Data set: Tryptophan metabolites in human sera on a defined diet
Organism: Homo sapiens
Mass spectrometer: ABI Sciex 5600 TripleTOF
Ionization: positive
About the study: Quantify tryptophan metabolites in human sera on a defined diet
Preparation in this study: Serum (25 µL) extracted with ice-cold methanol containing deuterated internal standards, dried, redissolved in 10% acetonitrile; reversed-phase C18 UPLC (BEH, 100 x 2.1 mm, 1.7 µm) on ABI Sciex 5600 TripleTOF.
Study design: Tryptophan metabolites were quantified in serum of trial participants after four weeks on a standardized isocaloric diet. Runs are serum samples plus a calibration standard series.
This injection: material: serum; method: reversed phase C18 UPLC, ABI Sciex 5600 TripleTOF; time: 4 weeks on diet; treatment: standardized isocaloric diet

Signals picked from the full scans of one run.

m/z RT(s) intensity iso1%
465.497 12 5.1e2 -
367.342 12 2.0e2 -
185.106 12 2.0e2 -
153.104 12 1.6e2 -
234.113 12 1.4e2 -
183.098 12 9.4e1 -
139.087 12 8.2e1 -
200.148 12 5.8e1 -
212.993 12 4.0e1 -
270.307 14 1.5e2 -
358.241 16 2.6e2 -
130.081 16 1.4e2 -
256.289 16 1.2e2 -
170.098 16 1.1e2 -
131.998 16 7.7e1 -
116.118 16 7.2e1 -
199.188 16 6.8e1 -
130.020 16 6.0e1 -
131.962 19 5.0e1 -
245.882 19 3.3e1 -
150.106 21 6.1e1 -
253.980 21 4.6e1 -
327.118 23 6.6e1 -
115.062 23 4.6e1 -
129.965 23 3.6e1 -
253.205 25 1.7e2 -
221.175 25 1.3e2 -
129.983 25 9.2e1 -
188.077 25 6.0e1 -
126.066 28 1.1e2 -
127.985 28 6.7e1 -
179.001 28 3.7e1 -
60.990 28 2.3e1 -
369.393 30 3.0e2 -
371.144 30 2.3e2 -
297.290 30 2.0e2 -
127.159 30 1.7e2 -
202.129 30 1.7e2 -
234.007 30 1.7e2 -
235.193 30 1.6e2 -
169.115 30 1.3e2 -
126.982 30 1.2e2 -
145.146 30 1.1e2 -
182.100 30 8.7e1 -
93.077 30 6.7e1 -
70.996 30 6.2e1 -
207.157 30 3.9e1 -
355.107 32 7.8e1 -
148.108 32 6.3e1 -
217.027 32 4.6e1 -
177.072 32 4.0e1 -
159.128 32 3.5e1 -
351.342 35 1.2e2 -
176.999 35 1.2e2 -
98.068 35 8.2e1 -
171.117 35 7.2e1 -
99.124 35 5.2e1 -
107.057 35 5.0e1 -
130.133 35 4.7e1 -
151.090 35 4.3e1 -
101.066 35 4.2e1 -
145.047 39 6.4e2 -
112.015 39 4.7e2 -
111.019 39 4.7e2 -
182.979 39 1.4e2 -
213.142 39 8.5e1 -
381.322 39 7.3e1 -
84.087 42 5.3e2 -
204.977 42 3.7e2 -
275.921 42 3.6e2 -
203.074 42 3.3e2 -
140.082 42 1.7e2 -
155.095 42 1.6e2 -
146.179 42 1.1e2 -
129.113 42 8.8e1 -
279.184 42 8.4e1 -
335.162 44 5.3e2 -
313.070 44 5.2e2 -
169.111 44 4.9e2 -
177.078 44 4.9e2 -
350.068 44 4.3e2 -
192.095 44 3.8e2 -
214.078 44 3.4e2 -
273.976 44 3.2e2 -
158.105 44 1.5e2 -
239.113 44 1.5e2 -
201.063 44 1.3e2 -
207.070 44 1.2e2 -
152.081 44 1.0e2 -
351.141 44 1.0e2 -
205.175 44 7.6e1 -
191.123 44 6.5e1 -
105.119 46 1.3e2 -
216.037 46 8.9e1 -
193.055 46 5.2e1 -
273.196 46 4.2e1 -
413.314 48 4.7e2 -
492.940 48 2.0e2 -
463.079 51 5.5e2 -
220.106 51 2.1e2 -
185.059 51 1.1e2 -
448.937 53 5.7e2 -
380.941 53 4.7e2 -
472.043 53 4.2e2 -
235.081 53 3.7e2 -
447.943 53 3.7e2 -
287.101 53 3.5e2 -
179.107 53 3.5e2 -
423.093 53 3.0e2 -
462.918 53 2.8e2 -
394.920 53 2.7e2 -
343.062 53 2.4e2 -
176.953 53 2.2e2 -
379.947 53 2.1e2 -
122.935 53 2.0e2 -
108.957 53 2.0e2 -
295.974 53 2.0e2 -
486.064 53 1.4e2 -
213.097 53 1.4e2 -
164.133 58 2.2e2 -
235.190 60 3.7e2 -
85.034 60 2.9e2 -
224.114 60 7.7e1 -
186.130 62 4.8e2 -
223.115 62 4.7e2 -
278.152 62 4.2e2 -
97.036 62 3.8e2 -
182.075 62 1.9e2 -
204.107 62 1.8e2 -
148.110 65 6.4e2 -
145.063 65 4.3e2 -
127.050 65 3.6e2 -
129.066 65 3.0e2 -
53.016 65 2.4e2 -
313.183 65 2.3e2 -
349.151 65 2.2e2 -
69.038 65 1.9e2 -
115.048 65 1.3e2 -
283.026 65 1.2e2 -
186.077 67 6.2e2 -
225.281 67 2.9e2 -
99.053 67 1.3e2 -
194.137 67 1.3e2 -
141.177 67 7.4e1 -
129.080 69 4.6e2 -
89.946 69 2.8e2 -
353.360 69 2.1e2 -
200.113 69 2.0e2 -
141.971 69 1.7e2 -
145.943 69 1.6e2 -
113.972 69 1.4e2 -
69.049 69 1.4e2 -
128.961 69 1.3e2 -
221.178 69 4.7e1 -
78.783 71 4.9e2 -
95.056 74 5.4e2 -
142.099 74 1.2e2 -
418.241 76 5.2e2 -
291.101 76 4.9e2 -
113.044 76 4.1e2 -
307.077 76 2.1e2 -
253.145 76 1.7e2 -
175.133 76 5.8e1 -
311.056 78 1.3e2 -
85.837 78 8.2e1 -
128.045 81 8.3e1 -
84.051 83 6.2e2 -
154.098 83 1.4e2 -
115.093 83 7.8e1 -
174.966 83 7.2e1 -
75.049 83 6.7e1 -
367.339 83 5.9e1 -
89.067 83 2.4e1 -
147.092 85 1.9e2 -
132.077 85 1.8e2 -
182.081 85 1.7e2 -
146.095 85 1.3e2 -
281.083 85 1.2e2 -
152.071 88 2.6e2 -
161.109 88 4.6e1 -
352.350 90 4.5e2 -
100.083 90 2.6e2 -
203.071 90 2.6e2 -
130.082 90 2.3e2 -
383.338 90 2.1e2 -
358.240 90 1.7e2 -
279.191 90 1.7e2 -
231.108 90 1.6e2 -
157.112 90 1.6e2 -
113.116 90 1.5e2 -
372.144 90 1.4e2 -
235.193 90 1.4e2 -
153.142 90 1.3e2 -
111.053 90 1.3e2 -
169.210 90 1.2e2 -
155.193 90 1.2e2 -
167.124 90 1.1e2 -
124.049 90 1.0e2 -
153.070 90 1.0e2 -
135.129 90 9.6e1 -
